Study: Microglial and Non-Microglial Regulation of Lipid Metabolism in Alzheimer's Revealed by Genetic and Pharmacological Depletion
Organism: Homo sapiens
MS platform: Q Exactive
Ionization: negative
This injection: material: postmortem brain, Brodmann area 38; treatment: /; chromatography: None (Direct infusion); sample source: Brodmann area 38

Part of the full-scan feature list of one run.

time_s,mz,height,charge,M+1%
178,803.536,6.0e4,-,-
178,877.619,5.8e4,-,-
178,767.931,5.7e4,-,-
178,854.490,4.9e4,-,-
178,800.926,4.4e4,-,-
178,810.937,4.3e4,-,-
178,694.950,4.5e4,-,-
179,769.528,8.9e4,-,-
179,818.576,8.4e4,-,-
179,894.616,7.0e4,-,-
179,616.357,6.7e4,-,-
179,665.434,6.5e4,-,-
179,570.335,6.3e4,-,-
179,836.936,6.1e4,-,-
179,588.502,6.0e4,-,-
179,575.952,5.6e4,-,-
180,595.381,1.0e5,-,-
180,558.950,8.8e4,-,-
180,816.526,8.6e4,-,-
180,855.494,8.5e4,-,-
180,890.923,7.7e4,-,-
180,658.943,7.4e4,-,-
180,771.530,6.8e4,-,-
180,859.422,6.4e4,-,-
180,595.910,5.7e4,-,-
182,808.660,5.5e4,-,-
182,768.950,9.3e4,-,-
182,752.507,8.7e4,-,-
182,792.510,8.7e4,-,-
182,886.500,7.1e4,-,-
182,885.587,6.2e4,-,-
183,827.451,9.2e4,-,-
183,723.490,7.0e4,-,-
183,741.377,9.4e4,-,-
183,811.561,8.7e4,-,-
183,754.569,8.0e4,-,-
183,824.655,7.5e4,-,-
183,771.388,7.1e4,-,-
183,574.309,5.7e4,-,-
183,900.514,5.4e4,-,-
184,860.630,9.4e4,-,-
184,678.458,9.2e4,-,-
184,973.829,9.1e4,-,-
184,781.528,9.0e4,-,-
184,844.556,7.9e4,-,-
184,959.917,7.2e4,-,-
184,901.537,7.1e4,-,-
184,744.512,6.6e4,-,-
184,617.867,6.6e4,-,-
184,889.571,6.4e4,-,-
184,976.776,6.2e4,-,-
184,821.849,6.0e4,-,-
184,918.534,6.2e4,-,-
184,760.435,5.7e4,-,-
184,892.637,5.4e4,-,-
185,753.557,8.6e4,-,-
185,723.509,8.6e4,-,-
185,782.528,7.9e4,-,-
185,768.548,7.4e4,-,-
185,698.966,7.2e4,-,-
185,724.523,7.2e4,-,-
185,780.575,6.9e4,-,-
185,732.475,5.7e4,-,-
185,581.509,4.3e4,-,-
185,583.328,8.0e4,-,-
185,630.372,7.7e4,-,-
185,848.799,4.5e4,-,-
186,751.522,8.1e4,-,-
186,795.529,7.1e4,-,-
186,743.435,6.3e4,-,-
186,684.938,4.4e4,-,-
187,678.458,7.1e4,-,-
187,771.529,5.9e4,-,-
187,889.555,5.7e4,-,-
187,586.309,5.6e4,-,-
187,572.476,5.6e4,-,-
188,634.942,6.3e4,-,-
188,826.511,5.7e4,-,-
188,724.941,5.4e4,-,-
188,681.467,5.4e4,-,-
188,728.505,9.6e4,-,-
188,558.950,7.7e4,-,-
188,581.428,7.3e4,-,-
188,915.490,7.0e4,-,-
188,618.875,6.7e4,-,-
188,759.530,6.4e4,-,-
188,851.555,5.1e4,-,-
188,764.004,4.8e4,-,-
188,678.357,4.2e4,-,-
189,678.458,9.3e4,-,-
189,567.441,8.7e4,-,-
189,593.445,8.4e4,-,-
189,577.436,8.4e4,-,-
189,786.558,8.4e4,-,-
189,792.510,7.3e4,-,-
189,826.427,7.1e4,-,-
189,826.552,6.6e4,-,-
189,868.595,6.6e4,-,-
189,872.529,6.2e4,-,-
189,976.920,6.0e4,-,-
189,805.601,5.8e4,-,-
189,766.564,5.6e4,-,-
189,849.504,5.6e4,-,-
189,809.566,5.4e4,-,-
189,884.594,5.3e4,-,-
189,979.556,5.1e4,-,-
189,591.946,4.8e4,-,-
189,840.526,4.5e4,-,-
189,699.974,7.4e4,-,-
189,779.536,5.8e4,-,-
190,592.860,6.7e4,-,-
190,824.569,6.4e4,-,-
190,981.510,5.7e4,-,-
190,629.333,4.6e4,-,-
190,891.922,6.6e4,-,-
190,751.521,5.8e4,-,-
190,588.488,5.6e4,-,-
192,774.523,8.9e4,-,-
192,750.476,7.3e4,-,-
192,983.838,7.0e4,-,-
192,766.510,5.3e4,-,-
192,758.927,8.1e4,-,-
192,769.528,7.1e4,-,-
192,717.520,6.1e4,-,-
192,843.510,6.1e4,-,-
192,634.331,6.0e4,-,-
192,754.568,4.9e4,-,-
192,658.942,4.8e4,-,-
192,717.465,4.7e4,-,-
193,683.588,8.0e4,-,-
193,780.524,7.1e4,-,-
193,691.939,6.1e4,-,-
193,822.529,5.4e4,-,-
195,805.514,5.1e4,-,-
195,771.530,4.6e4,-,-
195,651.401,4.3e4,-,-
196,673.388,8.3e4,-,-
196,796.511,7.0e4,-,-
196,595.883,6.6e4,-,-
196,844.635,6.6e4,-,-
196,583.467,6.0e4,-,-
196,844.599,4.9e4,-,-
196,835.567,4.2e4,-,-
196,616.357,1.0e5,-,-
196,702.509,9.1e4,-,-
196,790.932,7.4e4,-,-
196,868.516,6.9e4,-,-
196,870.543,6.8e4,-,-
196,584.351,6.4e4,-,-
196,665.434,5.6e4,-,-
197,581.289,7.9e4,-,-
197,665.310,5.8e4,-,-
197,699.472,8.8e4,-,-
197,892.526,7.3e4,-,-
197,718.460,6.5e4,-,-
197,618.875,5.4e4,-,-
197,877.619,4.9e4,-,-
197,755.536,4.3e4,-,-
198,781.528,7.8e4,-,-
198,776.516,5.3e4,-,-
198,604.860,4.0e4,-,-
199,790.495,8.1e4,-,-
199,728.505,7.3e4,-,-
199,882.842,5.2e4,-,-
199,816.525,9.3e4,1,61
199,678.459,8.3e4,-,-
199,585.307,7.7e4,-,-
199,840.526,6.2e4,-,-
199,846.521,5.9e4,-,-
199,694.950,5.8e4,-,-
199,699.974,5.5e4,-,-
199,984.816,5.1e4,-,-
199,950.523,4.7e4,-,-
199,696.366,4.7e4,-,-
199,858.463,4.3e4,-,-
199,788.968,4.1e4,-,-
199,908.529,4.0e4,-,-
200,826.552,9.9e4,-,-
200,773.547,9.8e4,-,-
200,563.518,8.9e4,-,-
200,701.525,8.5e4,-,-
200,823.561,8.0e4,-,-
200,615.253,7.6e4,-,-
200,624.948,7.3e4,-,-
200,771.387,6.0e4,-,-
200,931.493,5.4e4,-,-
200,889.554,5.2e4,-,-
200,723.510,5.0e4,-,-
200,607.883,4.5e4,-,-
200,808.563,9.5e4,-,-
200,550.515,7.8e4,-,-
200,769.527,7.4e4,-,-
200,880.506,7.2e4,-,-
200,836.936,7.1e4,-,-
200,976.777,6.8e4,-,-
200,741.377,6.7e4,-,-
200,788.575,6.3e4,-,-
200,717.465,5.9e4,-,-
200,926.419,5.2e4,-,-
200,917.847,5.1e4,-,-
